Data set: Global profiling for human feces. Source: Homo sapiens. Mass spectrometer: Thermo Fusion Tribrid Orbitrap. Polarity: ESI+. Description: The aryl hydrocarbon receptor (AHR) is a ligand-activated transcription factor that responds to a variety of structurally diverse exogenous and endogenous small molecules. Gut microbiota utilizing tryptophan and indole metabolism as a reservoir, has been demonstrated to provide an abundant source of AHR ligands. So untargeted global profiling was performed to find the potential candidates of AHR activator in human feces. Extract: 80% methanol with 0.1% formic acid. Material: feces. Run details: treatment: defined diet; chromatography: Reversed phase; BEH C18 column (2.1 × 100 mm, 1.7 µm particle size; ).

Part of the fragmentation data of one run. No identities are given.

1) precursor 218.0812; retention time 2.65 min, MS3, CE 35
MZ | Rel. Int.
:-: | :-:
81.035 | 72
144.081 | 62
148.180 | 201
178.294 | 155
188.067 | 75
190.086 | 111
197.728 | 72
218.081 | 999

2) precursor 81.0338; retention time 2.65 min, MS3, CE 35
MZ | Rel. Int.
:-: | :-:
53.039 | 999
77.563 | 526
78.345 | 434

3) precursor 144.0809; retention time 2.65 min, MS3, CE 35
MZ | Rel. Int.
:-: | :-:
54.867 | 102
80.534 | 117
82.198 | 121
103.052 | 102
104.399 | 118
144.081 | 999

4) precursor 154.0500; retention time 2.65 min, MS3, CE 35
MZ | Rel. Int.
:-: | :-:
84.549 | 193
95.086 | 517
108.045 | 245
110.061 | 223
143.278 | 191
154.051 | 999

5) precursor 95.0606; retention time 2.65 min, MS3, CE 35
MZ | Rel. Int.
:-: | :-:
55.055 | 734
67.055 | 999
68.050 | 905
68.168 | 260
95.061 | 853

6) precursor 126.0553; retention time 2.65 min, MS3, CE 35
MZ | Rel. Int.
:-: | :-:
71.825 | 340
109.784 | 388
126.055 | 999

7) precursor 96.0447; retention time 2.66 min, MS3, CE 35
MZ | Rel. Int.
:-: | :-:
52.523 | 25
68.050 | 127
78.034 | 37
96.045 | 999

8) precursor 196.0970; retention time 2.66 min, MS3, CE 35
MZ | Rel. Int.
:-: | :-:
56.873 | 499
75.383 | 544
126.088 | 548
148.189 | 914
160.138 | 633
178.268 | 999
178.297 | 612

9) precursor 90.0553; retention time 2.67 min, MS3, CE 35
MZ | Rel. Int.
:-: | :-:
89.571 | 999

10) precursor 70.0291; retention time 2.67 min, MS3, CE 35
MZ | Rel. Int.
:-: | :-:
50.940 | 839
51.024 | 839
51.668 | 712
53.831 | 688
54.575 | 834
58.237 | 946
58.532 | 695
58.954 | 739
59.576 | 679
59.587 | 774
59.867 | 851
59.925 | 759
60.600 | 876
60.607 | 917
61.260 | 999
62.175 | 774
63.521 | 827
64.660 | 809
64.901 | 844
65.320 | 939
67.956 | 960

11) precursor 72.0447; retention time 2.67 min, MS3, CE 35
MZ | Rel. Int.
:-: | :-:
52.461 | 650
53.443 | 718
55.018 | 664
56.423 | 696
58.556 | 795
62.130 | 713
62.376 | 640
63.469 | 771
64.785 | 999
65.204 | 871
65.744 | 680
68.789 | 746
69.186 | 804

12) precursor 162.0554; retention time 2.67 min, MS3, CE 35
MZ | Rel. Int.
:-: | :-:
56.739 | 554
148.176 | 913
162.056 | 999

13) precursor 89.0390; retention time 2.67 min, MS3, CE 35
MZ | Rel. Int.
:-: | :-:
63.023 | 533
89.039 | 999

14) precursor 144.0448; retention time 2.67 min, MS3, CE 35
MZ | Rel. Int.
:-: | :-:
62.835 | 161
64.315 | 166
67.270 | 153
71.849 | 157
89.039 | 999
103.763 | 174
116.050 | 525
118.014 | 178
119.327 | 190
144.045 | 217

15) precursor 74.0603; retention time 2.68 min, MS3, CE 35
MZ | Rel. Int.
:-: | :-:
52.060 | 93
56.050 | 999
57.034 | 668
62.295 | 93
74.060 | 330

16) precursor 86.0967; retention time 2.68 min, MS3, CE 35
MZ | Rel. Int.
:-: | :-:
50.843 | 294
52.541 | 274
54.668 | 312
56.049 | 317
56.603 | 301
57.058 | 999
57.842 | 295
66.202 | 290
66.653 | 287
67.832 | 267
69.452 | 325
73.209 | 283
75.705 | 276
77.777 | 288
78.488 | 293
81.216 | 294
81.980 | 230

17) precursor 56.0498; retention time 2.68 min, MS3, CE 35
MZ | Rel. Int.
:-: | :-:
51.415 | 243
51.600 | 275
51.679 | 270
51.840 | 246
52.358 | 245
53.558 | 222
53.615 | 278
53.685 | 258
53.767 | 233
56.050 | 999

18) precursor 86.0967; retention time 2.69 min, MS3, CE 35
MZ | Rel. Int.
:-: | :-:
77.074 | 645
86.097 | 999

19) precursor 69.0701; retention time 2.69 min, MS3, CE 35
MZ | Rel. Int.
:-: | :-:
52.134 | 899
54.342 | 792
54.649 | 876
56.386 | 795
59.018 | 999
60.151 | 741
62.467 | 728
63.474 | 934
65.127 | 717
65.688 | 893

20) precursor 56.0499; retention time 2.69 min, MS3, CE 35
MZ | Rel. Int.
:-: | :-:
50.670 | 960
52.433 | 999
54.389 | 852

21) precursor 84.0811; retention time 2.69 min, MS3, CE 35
MZ | Rel. Int.
:-: | :-:
55.055 | 53
56.050 | 392
69.057 | 24
82.065 | 71
84.081 | 999

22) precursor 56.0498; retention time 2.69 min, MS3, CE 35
MZ | Rel. Int.
:-: | :-:
50.494 | 817
50.939 | 999
54.037 | 823
54.548 | 750

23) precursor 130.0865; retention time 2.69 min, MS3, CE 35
MZ | Rel. Int.
:-: | :-:
51.314 | 785
53.407 | 815
55.991 | 664
56.644 | 745
60.048 | 795
63.252 | 784
64.659 | 865
66.980 | 864
68.942 | 739
69.962 | 733
70.668 | 808
71.250 | 775
75.614 | 730
75.727 | 839
77.958 | 839
80.442 | 887
88.247 | 908
89.566 | 999
90.307 | 917
110.080 | 830
116.225 | 890
119.522 | 764

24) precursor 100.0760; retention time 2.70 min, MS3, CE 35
MZ | Rel. Int.
:-: | :-:
55.054 | 95
56.050 | 462
61.611 | 41
67.330 | 39
72.081 | 43
82.065 | 48
100.076 | 999

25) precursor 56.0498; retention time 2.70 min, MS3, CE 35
MZ | Rel. Int.
:-: | :-:
51.046 | 139
52.838 | 147
56.050 | 999

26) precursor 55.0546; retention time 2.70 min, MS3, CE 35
MZ | Rel. Int.
:-: | :-:
51.770 | 643
52.178 | 627
52.184 | 719
52.258 | 999

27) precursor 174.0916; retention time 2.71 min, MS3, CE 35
MZ | Rel. Int.
:-: | :-:
81.033 | 64
91.054 | 15
93.057 | 32
94.065 | 10
107.073 | 37
118.065 | 10
131.073 | 36
132.080 | 9
144.081 | 207
146.097 | 55
148.188 | 12
174.091 | 999

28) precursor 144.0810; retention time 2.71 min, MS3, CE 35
MZ | Rel. Int.
:-: | :-:
62.477 | 12
103.054 | 73
112.224 | 13
128.050 | 19
129.058 | 17
144.081 | 999

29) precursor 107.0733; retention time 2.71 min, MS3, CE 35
MZ | Rel. Int.
:-: | :-:
58.601 | 77
65.039 | 229
77.039 | 109
89.038 | 75
92.050 | 999
103.054 | 193
107.073 | 863

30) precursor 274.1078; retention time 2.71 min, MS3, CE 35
MZ | Rel. Int.
:-: | :-:
66.878 | 214
92.163 | 201
95.238 | 214
148.182 | 528
178.268 | 520
178.300 | 329
259.083 | 408
274.108 | 999

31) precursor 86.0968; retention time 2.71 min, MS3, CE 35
MZ | Rel. Int.
:-: | :-:
50.832 | 655
51.252 | 655
52.583 | 611
54.066 | 678
55.784 | 670
57.477 | 735
58.695 | 702
58.989 | 611
60.115 | 652
60.142 | 674
61.638 | 999
66.161 | 673
70.990 | 600
74.498 | 779
78.251 | 774
79.341 | 714
81.721 | 713
83.246 | 642

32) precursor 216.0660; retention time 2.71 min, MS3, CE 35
MZ | Rel. Int.
:-: | :-:
67.580 | 684
75.276 | 802
93.339 | 795
148.191 | 999
151.717 | 768
171.282 | 883
172.314 | 786
178.293 | 956

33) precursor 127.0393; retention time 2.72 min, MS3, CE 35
MZ | Rel. Int.
:-: | :-:
53.039 | 111
55.018 | 44
60.790 | 22
81.034 | 27
84.456 | 24
105.123 | 25
109.029 | 87
127.039 | 999

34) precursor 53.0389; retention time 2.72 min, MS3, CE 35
MZ | Rel. Int.
:-: | :-:
51.023 | 819
53.039 | 999

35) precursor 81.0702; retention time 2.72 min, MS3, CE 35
MZ | Rel. Int.
:-: | :-:
53.039 | 999
71.256 | 149
73.748 | 133
79.054 | 363
81.070 | 504

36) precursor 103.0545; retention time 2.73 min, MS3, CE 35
MZ | Rel. Int.
:-: | :-:
51.023 | 74
54.684 | 46
77.039 | 999
95.049 | 293
103.054 | 732

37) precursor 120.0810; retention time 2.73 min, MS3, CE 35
MZ | Rel. Int.
:-: | :-:
91.028 | 414
103.054 | 999
120.082 | 663

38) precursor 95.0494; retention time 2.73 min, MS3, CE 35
MZ | Rel. Int.
:-: | :-:
77.039 | 999
95.050 | 578

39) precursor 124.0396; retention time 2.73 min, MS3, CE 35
MZ | Rel. Int.
:-: | :-:
78.034 | 224
80.050 | 420
96.044 | 100
107.408 | 43
124.039 | 999

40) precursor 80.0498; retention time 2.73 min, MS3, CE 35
MZ | Rel. Int.
:-: | :-:
53.039 | 147
80.050 | 999

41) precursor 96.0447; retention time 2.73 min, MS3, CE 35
MZ | Rel. Int.
:-: | :-:
68.050 | 102
78.034 | 188
96.045 | 999

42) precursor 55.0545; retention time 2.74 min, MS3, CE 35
MZ | Rel. Int.
:-: | :-:
51.618 | 999

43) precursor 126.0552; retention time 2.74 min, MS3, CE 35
MZ | Rel. Int.
:-: | :-:
53.039 | 112
55.018 | 27
55.055 | 25
62.807 | 10
65.171 | 11
70.065 | 12
80.050 | 67
81.034 | 32
109.029 | 42
124.039 | 32
126.055 | 999

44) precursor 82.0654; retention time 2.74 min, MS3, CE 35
MZ | Rel. Int.
:-: | :-:
53.039 | 117
55.054 | 999
67.995 | 63
75.671 | 50

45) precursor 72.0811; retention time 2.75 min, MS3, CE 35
MZ | Rel. Int.
:-: | :-:
51.632 | 44
55.054 | 200
56.050 | 127
57.057 | 245
64.724 | 41
70.066 | 205
72.081 | 999

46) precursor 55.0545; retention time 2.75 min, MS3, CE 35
MZ | Rel. Int.
:-: | :-:
50.270 | 999

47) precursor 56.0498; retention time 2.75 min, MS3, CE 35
MZ | Rel. Int.
:-: | :-:
56.050 | 999

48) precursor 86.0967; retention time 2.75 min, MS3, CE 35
MZ | Rel. Int.
:-: | :-:
69.070 | 183
86.097 | 999

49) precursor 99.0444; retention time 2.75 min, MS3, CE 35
MZ | Rel. Int.
:-: | :-:
50.119 | 926
51.572 | 715
55.299 | 999
55.485 | 864
60.574 | 824
60.642 | 874
61.694 | 956
62.840 | 822
66.229 | 882
67.372 | 679
71.617 | 774
73.493 | 772
74.768 | 701
82.769 | 824
82.826 | 756
88.169 | 893
90.100 | 829

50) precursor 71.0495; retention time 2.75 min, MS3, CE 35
MZ | Rel. Int.
:-: | :-:
63.144 | 999

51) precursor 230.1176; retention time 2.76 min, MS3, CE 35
MZ | Rel. Int.
:-: | :-:
58.355 | 25
82.124 | 26
148.170 | 35
178.276 | 93
215.094 | 524
230.117 | 999

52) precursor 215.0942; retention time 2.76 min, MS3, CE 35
MZ | Rel. Int.
:-: | :-:
130.065 | 33
144.082 | 73
148.185 | 33
154.064 | 105
168.082 | 31
172.076 | 287
178.281 | 41
182.059 | 85
186.091 | 30
200.071 | 999
215.094 | 836

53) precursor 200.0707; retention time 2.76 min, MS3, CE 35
MZ | Rel. Int.
:-: | :-:
55.018 | 149
60.356 | 62
117.057 | 415
118.066 | 131
130.066 | 196
137.346 | 67
143.073 | 113
144.081 | 441
148.182 | 152
154.065 | 665
172.076 | 999
178.291 | 172
182.060 | 229
200.069 | 432

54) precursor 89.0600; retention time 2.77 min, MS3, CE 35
MZ | Rel. Int.
:-: | :-:
52.423 | 795
53.085 | 745
54.635 | 802
55.207 | 753
57.210 | 908
59.449 | 761
64.254 | 740
65.844 | 837
66.524 | 999
67.562 | 795
67.576 | 881
68.306 | 725
69.334 | 859
76.470 | 730
79.284 | 745
82.256 | 777

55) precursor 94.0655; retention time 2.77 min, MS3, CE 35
MZ | Rel. Int.
:-: | :-:
51.908 | 737
53.494 | 823
53.712 | 732
56.529 | 994
56.749 | 749
58.225 | 999
63.788 | 890
65.899 | 730
66.224 | 729
67.624 | 713
69.417 | 835
71.053 | 787
71.062 | 837
77.881 | 742
81.565 | 792
84.994 | 814
85.583 | 839
85.897 | 757
86.136 | 769
90.395 | 929
90.499 | 751
90.864 | 807

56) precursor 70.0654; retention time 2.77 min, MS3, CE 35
MZ | Rel. Int.
:-: | :-:
51.250 | 923
53.430 | 867
53.990 | 878
55.175 | 800
55.234 | 939
57.993 | 906
58.791 | 888
60.553 | 809
61.569 | 792
62.531 | 999
63.620 | 933
64.749 | 886
64.813 | 761
66.324 | 774
67.172 | 870

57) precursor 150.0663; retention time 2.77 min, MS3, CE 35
MZ | Rel. Int.
:-: | :-:
55.660 | 75
64.882 | 72
80.050 | 94
98.972 | 77
108.045 | 221
113.678 | 77
138.251 | 73
148.169 | 120
148.389 | 76
150.066 | 999

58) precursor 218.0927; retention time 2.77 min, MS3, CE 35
MZ | Rel. Int.
:-: | :-:
69.034 | 120
148.179 | 293
150.067 | 208
178.270 | 227
178.301 | 204
218.090 | 999

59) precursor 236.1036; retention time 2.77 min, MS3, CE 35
MZ | Rel. Int.
:-: | :-:
59.846 | 896
79.680 | 909
128.313 | 999

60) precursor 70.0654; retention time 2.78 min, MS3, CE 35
MZ | Rel. Int.
:-: | :-:
51.393 | 41
51.477 | 35
53.070 | 36
53.254 | 38
54.087 | 39
54.997 | 40
55.712 | 42
55.793 | 39
59.800 | 32
59.885 | 37
61.039 | 36
63.278 | 35
65.501 | 33
66.769 | 38
67.204 | 43
68.290 | 37
70.065 | 999

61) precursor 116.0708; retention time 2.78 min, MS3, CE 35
MZ | Rel. Int.
:-: | :-:
80.526 | 999
85.743 | 993

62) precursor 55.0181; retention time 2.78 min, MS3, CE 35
MZ | Rel. Int.
:-: | :-:
50.410 | 845
51.202 | 935
52.200 | 930
53.147 | 999

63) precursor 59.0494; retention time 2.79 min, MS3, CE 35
MZ | Rel. Int.
:-: | :-:
50.270 | 885
50.331 | 885
51.076 | 896
53.148 | 880
53.557 | 908
53.665 | 911
53.831 | 999
